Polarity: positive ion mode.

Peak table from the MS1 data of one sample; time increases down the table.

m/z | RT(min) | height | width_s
143.959 | 12.25 | 5.2e1 | 10
137.965 | 12.25 | 1.2e1 | 6
100.011 | 12.26 | 2.1e1 | 23
130.963 | 12.26 | 1.9e1 | 12
163.988 | 12.26 | 1.0e1 | 4
142.988 | 12.27 | 2.5e1 | 4
372.277 | 12.27 | 1.0e1 | 2
497.347 | 12.28 | 4.9e1 | 4
243.880 | 12.28 | 1.6e1 | 7
128.952 | 12.29 | 2.6e1 | 6
241.881 | 12.29 | 2.2e1 | 3
459.322 | 12.29 | 1.2e1 | 5
141.962 | 12.31 | 6.3e1 | 4
497.338 | 12.31 | 4.5e1 | 6
182.965 | 12.31 | 3.8e1 | 8
115.967 | 12.32 | 2.6e1 | 7
101.071 | 12.33 | 1.8e1 | 12
459.309 | 12.33 | 1.4e1 | 4
117.957 | 12.35 | 1.2e1 | 5
143.961 | 12.36 | 4.8e1 | 6
138.973 | 12.37 | 1.8e1 | 5
522.351 | 12.39 | 6.0e1 | 16
111.521 | 12.39 | 4.3e1 | 4
522.346 | 12.40 | 7.4e1 | 10
101.509 | 12.40 | 1.2e1 | 5
142.985 | 12.41 | 1.6e1 | 7
178.992 | 12.41 | 1.0e1 | 4
115.963 | 12.42 | 2.8e1 | 13
283.221 | 12.42 | 1.7e1 | 3
158.002 | 12.42 | 1.1e1 | 4
241.881 | 12.43 | 2.2e1 | 4
141.959 | 12.44 | 5.3e1 | 9
523.361 | 12.45 | 1.9e1 | 4
154.967 | 12.46 | 2.3e1 | 5
137.966 | 12.46 | 1.6e1 | 4
159.965 | 12.46 | 1.2e1 | 7
112.965 | 12.47 | 1.2e1 | 3
335.253 | 12.48 | 1.2e1 | 5
130.965 | 12.49 | 1.7e1 | 7
517.364 | 12.49 | 1.4e1 | 4
144.984 | 12.49 | 1.3e1 | 4
512.398 | 12.50 | 1.1e1 | 4
101.504 | 12.51 | 1.0e1 | 9
112.516 | 12.51 | 2.6e1 | 22
112.960 | 12.51 | 1.2e1 | 6
138.969 | 12.52 | 1.7e1 | 5
245.877 | 12.53 | 1.4e1 | 6
111.982 | 12.55 | 1.2e1 | 9
182.964 | 12.57 | 4.3e1 | 3
243.880 | 12.57 | 1.5e1 | 5
149.949 | 12.57 | 1.5e1 | 7
153.956 | 12.57 | 1.1e1 | 5
149.026 | 12.57 | 2.3e1 | 4
144.984 | 12.57 | 1.3e1 | 2
157.084 | 12.57 | 1.3e1 | 5
140.997 | 12.58 | 3.3e1 | 3
130.964 | 12.58 | 1.5e1 | 3
140.953 | 12.59 | 1.4e1 | 6
561.381 | 12.59 | 1.0e1 | 5
128.948 | 12.60 | 2.1e1 | 5
145.957 | 12.62 | 2.1e1 | 6
165.984 | 12.62 | 2.1e1 | 9
100.014 | 12.62 | 1.1e1 | 5
140.993 | 12.62 | 4.2e1 | 4
113.016 | 12.63 | 2.7e1 | 25
223.986 | 12.63 | 2.4e1 | 7
149.023 | 12.63 | 2.2e1 | 4
128.952 | 12.65 | 2.1e1 | 5
112.514 | 12.66 | 2.4e1 | 3
138.971 | 12.67 | 1.5e1 | 3
260.890 | 12.67 | 1.1e1 | 3
141.960 | 12.68 | 5.2e1 | 4
184.987 | 12.68 | 5.0e1 | 6
154.966 | 12.68 | 2.6e1 | 9
100.010 | 12.68 | 2.3e1 | 8
156.988 | 12.68 | 1.5e1 | 3
301.143 | 12.69 | 3.2e1 | 6
149.026 | 12.69 | 2.0e1 | 4
101.009 | 12.69 | 1.3e1 | 11
473.343 | 12.70 | 3.4e1 | 5
156.966 | 12.70 | 1.1e1 | 3
115.964 | 12.71 | 3.9e1 | 19
385.292 | 12.71 | 1.7e1 | 3
101.072 | 12.71 | 1.7e1 | 5
313.906 | 12.72 | 1.2e1 | 2
468.379 | 12.74 | 1.5e1 | 7
125.964 | 12.74 | 1.0e1 | 5
241.881 | 12.77 | 2.1e1 | 4
385.296 | 12.78 | 2.4e1 | 4
140.956 | 12.78 | 1.8e1 | 3
141.962 | 12.79 | 5.3e1 | 3
110.017 | 12.79 | 3.8e1 | 61
149.024 | 12.79 | 1.0e1 | 4
154.974 | 12.79 | 2.3e1 | 5
138.971 | 12.79 | 1.7e1 | 5
100.953 | 12.79 | 1.0e1 | 3
429.313 | 12.81 | 4.8e1 | 5
142.988 | 12.81 | 1.7e1 | 5
113.013 | 12.82 | 2.9e1 | 11
241.890 | 12.83 | 2.1e1 | 5
182.961 | 12.84 | 3.8e1 | 4
130.965 | 12.84 | 1.3e1 | 7
113.966 | 12.85 | 3.7e1 | 7
117.962 | 12.85 | 1.6e1 | 8
108.959 | 12.86 | 1.0e1 | 7
184.983 | 12.87 | 6.4e1 | 28
385.289 | 12.87 | 3.6e1 | 7
407.338 | 12.87 | 1.3e1 | 3
141.954 | 12.88 | 3.8e1 | 4
337.268 | 12.88 | 3.0e1 | 4
112.517 | 12.89 | 2.7e1 | 13
113.016 | 12.89 | 2.3e1 | 7
137.962 | 12.89 | 1.8e1 | 8
117.957 | 12.90 | 1.8e1 | 4
101.507 | 12.90 | 1.3e1 | 3
429.316 | 12.90 | 3.4e1 | 6
158.000 | 12.90 | 1.0e1 | 5
115.966 | 12.93 | 3.5e1 | 6
128.953 | 12.93 | 1.5e1 | 4
182.961 | 12.94 | 5.0e1 | 5
186.976 | 12.95 | 3.7e1 | 5
145.954 | 12.95 | 2.6e1 | 14
158.960 | 12.95 | 3.7e1 | 4
223.985 | 12.95 | 2.0e1 | 5
143.956 | 12.96 | 5.4e1 | 10
113.963 | 12.96 | 3.7e1 | 13
340.352 | 12.96 | 1.6e1 | 5
509.278 | 12.96 | 1.2e1 | 5
142.994 | 12.97 | 1.5e1 | 5
101.504 | 12.97 | 1.4e1 | 3
430.304 | 12.98 | 1.0e1 | 6
256.914 | 13.00 | 1.2e1 | 4
111.980 | 13.00 | 1.1e1 | 4
165.985 | 13.01 | 1.9e1 | 5
100.011 | 13.01 | 2.0e1 | 21
142.987 | 13.02 | 2.0e1 | 10
245.884 | 13.02 | 1.6e1 | 6
182.965 | 13.03 | 5.4e1 | 5
155.972 | 13.03 | 1.1e1 | 4
158.965 | 13.04 | 3.3e1 | 6
531.265 | 13.04 | 1.5e1 | 2
144.980 | 13.04 | 1.4e1 | 3
141.982 | 13.06 | 3.9e1 | 17
165.988 | 13.06 | 2.8e1 | 5
243.885 | 13.06 | 2.8e1 | 4
340.355 | 13.06 | 1.6e1 | 3
195.992 | 13.06 | 1.1e1 | 5
509.284 | 13.07 | 1.0e1 | 5
102.505 | 13.07 | 1.0e1 | 4
282.904 | 13.09 | 1.4e1 | 4
101.008 | 13.11 | 1.5e1 | 6
156.988 | 13.11 | 1.0e1 | 7
158.960 | 13.12 | 3.2e1 | 7
101.507 | 13.12 | 1.1e1 | 11
157.084 | 13.12 | 1.5e1 | 13
158.966 | 13.13 | 3.5e1 | 5
385.294 | 13.13 | 2.0e1 | 8
141.955 | 13.15 | 3.7e1 | 14
101.070 | 13.16 | 2.5e1 | 37
142.992 | 13.16 | 2.0e1 | 12
145.951 | 13.16 | 1.8e1 | 3
112.516 | 13.17 | 3.1e1 | 21
140.952 | 13.17 | 1.8e1 | 6
137.966 | 13.17 | 1.6e1 | 11
243.881 | 13.20 | 3.6e1 | 12
337.274 | 13.22 | 5.3e1 | 18
297.236 | 13.22 | 1.1e1 | 4
223.990 | 13.23 | 3.0e1 | 17
158.959 | 13.23 | 2.7e1 | 2
241.880 | 13.23 | 2.7e1 | 3
284.910 | 13.23 | 1.1e1 | 4
531.268 | 13.25 | 1.7e1 | 4
256.915 | 13.25 | 1.1e1 | 5
113.964 | 13.27 | 2.8e1 | 26
128.950 | 13.27 | 1.5e1 | 7
165.982 | 13.28 | 2.1e1 | 8
385.291 | 13.31 | 1.0e1 | 4
158.961 | 13.33 | 3.0e1 | 11
100.011 | 13.34 | 1.8e1 | 8
128.951 | 13.34 | 1.2e1 | 5
141.964 | 13.34 | 5.9e1 | 6
531.384 | 13.34 | 1.4e1 | 4
223.988 | 13.39 | 3.4e1 | 10
143.960 | 13.40 | 6.2e1 | 39
137.966 | 13.41 | 2.1e1 | 5
140.994 | 13.42 | 4.2e1 | 9
101.007 | 13.42 | 1.4e1 | 6
157.080 | 13.42 | 1.3e1 | 8
243.881 | 13.44 | 3.8e1 | 10
138.972 | 13.45 | 1.4e1 | 4
125.970 | 13.45 | 1.3e1 | 4
145.953 | 13.46 | 3.2e1 | 16
337.275 | 13.46 | 1.8e1 | 3
141.986 | 13.47 | 4.0e1 | 5
115.968 | 13.47 | 3.3e1 | 3
183.965 | 13.50 | 1.2e1 | 4
101.071 | 13.50 | 2.4e1 | 18
447.244 | 13.50 | 1.5e1 | 5
101.007 | 13.51 | 1.5e1 | 5
101.506 | 13.51 | 1.3e1 | 19
483.277 | 13.51 | 1.2e1 | 5
241.886 | 13.52 | 2.9e1 | 6
142.987 | 13.52 | 1.9e1 | 6
113.015 | 13.53 | 3.9e1 | 46
157.078 | 13.53 | 1.1e1 | 4
140.998 | 13.54 | 4.0e1 | 5
110.020 | 13.54 | 3.0e1 | 4
186.982 | 13.54 | 2.9e1 | 5
144.981 | 13.54 | 1.5e1 | 3
112.958 | 13.54 | 1.2e1 | 5
165.983 | 13.55 | 2.4e1 | 5
506.241 | 13.55 | 1.6e1 | 3
182.962 | 13.55 | 5.5e1 | 14
505.246 | 13.55 | 4.8e1 | 5
145.953 | 13.55 | 3.1e1 | 7
312.254 | 13.55 | 2.4e1 | 5
195.992 | 13.55 | 1.0e1 | 5
145.957 | 13.57 | 3.2e1 | 11
337.267 | 13.57 | 1.8e1 | 6
117.957 | 13.57 | 1.8e1 | 6
140.956 | 13.58 | 1.4e1 | 4
141.975 | 13.59 | 5.7e1 | 4
158.961 | 13.59 | 2.7e1 | 12
186.975 | 13.60 | 4.6e1 | 4
313.902 | 13.60 | 1.3e1 | 6
178.988 | 13.61 | 1.0e1 | 7
243.885 | 13.61 | 3.8e1 | 11
115.964 | 13.61 | 3.4e1 | 10
100.012 | 13.61 | 2.1e1 | 13
113.961 | 13.62 | 1.6e1 | 7
112.516 | 13.63 | 3.6e1 | 21
313.896 | 13.64 | 1.1e1 | 3
443.329 | 13.65 | 1.8e1 | 7
241.882 | 13.66 | 2.2e1 | 5
539.180 | 13.66 | 2.9e1 | 4
137.962 | 13.66 | 1.7e1 | 5
128.953 | 13.66 | 1.3e1 | 4
141.955 | 13.67 | 2.7e1 | 9
101.506 | 13.68 | 1.6e1 | 3
138.974 | 13.68 | 1.1e1 | 4
117.954 | 13.68 | 1.1e1 | 5
142.992 | 13.70 | 2.3e1 | 11
284.910 | 13.71 | 1.8e1 | 6
144.981 | 13.72 | 1.6e1 | 5
113.966 | 13.72 | 2.3e1 | 9
142.990 | 13.73 | 2.9e1 | 4
465.262 | 13.74 | 5.2e1 | 16
312.264 | 13.74 | 2.6e1 | 4
312.258 | 13.75 | 3.2e1 | 10
270.091 | 13.75 | 1.8e1 | 4
466.258 | 13.75 | 1.1e1 | 3
184.984 | 13.78 | 7.2e1 | 50
483.267 | 13.78 | 1.8e1 | 6
620.617 | 13.78 | 1.4e1 | 7
100.954 | 13.78 | 1.0e1 | 6
138.977 | 13.79 | 1.5e1 | 8
592.561 | 13.79 | 1.1e1 | 5
182.964 | 13.81 | 5.5e1 | 7
539.190 | 13.81 | 3.1e1 | 11
144.976 | 13.81 | 1.8e1 | 5
541.187 | 13.81 | 1.3e1 | 7
399.307 | 13.82 | 1.9e1 | 7
452.418 | 13.82 | 1.2e1 | 6
527.226 | 13.82 | 1.0e1 | 5
550.526 | 13.83 | 1.8e1 | 4
751.509 | 13.83 | 1.3e1 | 5
751.482 | 13.84 | 1.7e1 | 4
114.014 | 13.84 | 1.4e1 | 12
618.609 | 13.84 | 1.0e1 | 5
100.012 | 13.85 | 2.3e1 | 13
576.545 | 13.85 | 1.3e1 | 4
592.567 | 13.85 | 1.2e1 | 7
100.961 | 13.85 | 1.2e1 | 6
546.486 | 13.85 | 1.2e1 | 3
438.381 | 13.86 | 1.6e1 | 6
101.009 | 13.86 | 1.2e1 | 8
140.948 | 13.86 | 1.2e1 | 6
115.965 | 13.87 | 3.7e1 | 19
157.085 | 13.88 | 1.7e1 | 8
541.175 | 13.88 | 1.5e1 | 5
112.514 | 13.88 | 3.1e1 | 13
165.987 | 13.88 | 2.3e1 | 3
313.908 | 13.89 | 1.4e1 | 5
224.992 | 13.89 | 1.1e1 | 7
506.247 | 13.90 | 2.4e1 | 3
140.994 | 13.91 | 5.3e1 | 25
141.960 | 13.91 | 3.5e1 | 5
145.957 | 13.91 | 2.8e1 | 11
487.372 | 13.91 | 1.6e1 | 6
531.388 | 13.91 | 1.4e1 | 6
245.880 | 13.92 | 2.7e1 | 7
114.075 | 13.92 | 1.0e1 | 3
480.451 | 13.93 | 1.5e1 | 9
113.963 | 13.94 | 1.6e1 | 4
184.987 | 13.94 | 6.7e1 | 8
125.970 | 13.94 | 1.2e1 | 6
110.019 | 13.95 | 2.0e1 | 7
447.250 | 13.97 | 4.4e1 | 8
399.302 | 13.97 | 1.7e1 | 6
618.595 | 13.97 | 1.2e1 | 6
539.180 | 13.98 | 4.1e1 | 8
101.070 | 13.99 | 2.9e1 | 9
464.414 | 13.99 | 1.4e1 | 4
443.339 | 13.99 | 2.1e1 | 6
302.977 | 13.99 | 1.9e1 | 8
487.382 | 14.00 | 1.3e1 | 6
454.447 | 14.00 | 1.3e1 | 3
540.161 | 14.00 | 1.2e1 | 4
560.493 | 14.00 | 1.0e1 | 6
110.015 | 14.01 | 3.1e1 | 3
101.506 | 14.01 | 1.3e1 | 5
241.884 | 14.02 | 2.5e1 | 12
483.262 | 14.02 | 2.0e1 | 14
157.081 | 14.02 | 1.2e1 | 4
790.610 | 14.02 | 1.0e1 | 3
539.192 | 14.03 | 3.2e1 | 4
158.968 | 14.03 | 1.9e1 | 6
178.987 | 14.04 | 1.1e1 | 5
548.516 | 14.04 | 1.0e1 | 3
578.166 | 14.04 | 1.0e1 | 3
452.418 | 14.05 | 1.6e1 | 6
112.518 | 14.05 | 3.2e1 | 19
546.497 | 14.05 | 1.0e1 | 5
243.885 | 14.06 | 4.4e1 | 16
165.983 | 14.06 | 2.5e1 | 8
476.411 | 14.06 | 1.4e1 | 9
538.525 | 14.06 | 1.4e1 | 3
554.564 | 14.06 | 1.1e1 | 5
110.018 | 14.07 | 3.0e1 | 18
100.011 | 14.08 | 2.3e1 | 13
479.449 | 14.08 | 1.2e1 | 4
154.966 | 14.09 | 2.0e1 | 7
478.445 | 14.09 | 1.2e1 | 3
270.097 | 14.09 | 1.0e1 | 4
312.257 | 14.10 | 2.8e1 | 4
284.910 | 14.10 | 1.9e1 | 17
592.573 | 14.10 | 1.4e1 | 7
522.497 | 14.10 | 1.3e1 | 4
256.900 | 14.11 | 1.3e1 | 4
101.511 | 14.11 | 1.2e1 | 5
140.955 | 14.11 | 1.1e1 | 6
112.515 | 14.12 | 3.5e1 | 11
279.233 | 14.12 | 1.8e1 | 4
117.957 | 14.12 | 1.5e1 | 9
518.470 | 14.12 | 1.2e1 | 5
101.069 | 14.13 | 2.5e1 | 3
466.441 | 14.14 | 1.7e1 | 6
142.992 | 14.14 | 1.7e1 | 4
464.421 | 14.14 | 1.5e1 | 6
550.519 | 14.15 | 1.6e1 | 8
223.986 | 14.16 | 2.9e1 | 4
157.082 | 14.16 | 2.1e1 | 6
101.007 | 14.16 | 1.3e1 | 18
145.954 | 14.16 | 3.3e1 | 19
101.507 | 14.16 | 1.2e1 | 7
165.988 | 14.17 | 2.2e1 | 13
355.283 | 14.17 | 2.1e1 | 7
630.581 | 14.17 | 1.1e1 | 3
530.468 | 14.17 | 1.0e1 | 4
536.519 | 14.18 | 1.7e1 | 4
140.992 | 14.19 | 5.5e1 | 9
243.886 | 14.19 | 4.8e1 | 3
487.360 | 14.19 | 2.2e1 | 6
438.400 | 14.19 | 1.8e1 | 8
504.460 | 14.19 | 1.6e1 | 8
634.621 | 14.19 | 1.5e1 | 5
554.550 | 14.20 | 1.9e1 | 6
539.515 | 14.20 | 1.0e1 | 4
534.498 | 14.21 | 1.2e1 | 5
632.593 | 14.21 | 1.1e1 | 5
141.982 | 14.23 | 4.2e1 | 6
399.308 | 14.23 | 2.5e1 | 5
480.450 | 14.23 | 2.3e1 | 7
658.602 | 14.23 | 1.5e1 | 5
484.489 | 14.23 | 1.3e1 | 5
443.337 | 14.24 | 2.6e1 | 4
564.539 | 14.24 | 2.3e1 | 8
464.425 | 14.24 | 2.3e1 | 6
508.479 | 14.24 | 1.4e1 | 3
526.412 | 14.26 | 1.8e1 | 6
101.966 | 14.26 | 1.2e1 | 8
183.962 | 14.27 | 1.4e1 | 13
125.971 | 14.27 | 1.2e1 | 6
539.526 | 14.27 | 1.0e1 | 7
141.986 | 14.27 | 3.7e1 | 2
606.580 | 14.27 | 1.9e1 | 5
490.436 | 14.27 | 1.8e1 | 5
588.537 | 14.27 | 1.4e1 | 6
100.956 | 14.27 | 1.1e1 | 4
241.885 | 14.28 | 2.4e1 | 10
600.570 | 14.28 | 1.0e1 | 4
100.014 | 14.29 | 2.2e1 | 7
554.570 | 14.29 | 1.3e1 | 4
113.965 | 14.29 | 1.3e1 | 7
223.987 | 14.30 | 3.8e1 | 4
355.279 | 14.30 | 2.2e1 | 6
478.437 | 14.30 | 1.8e1 | 5
648.624 | 14.30 | 1.2e1 | 6
510.493 | 14.31 | 2.1e1 | 8
620.607 | 14.31 | 1.8e1 | 7
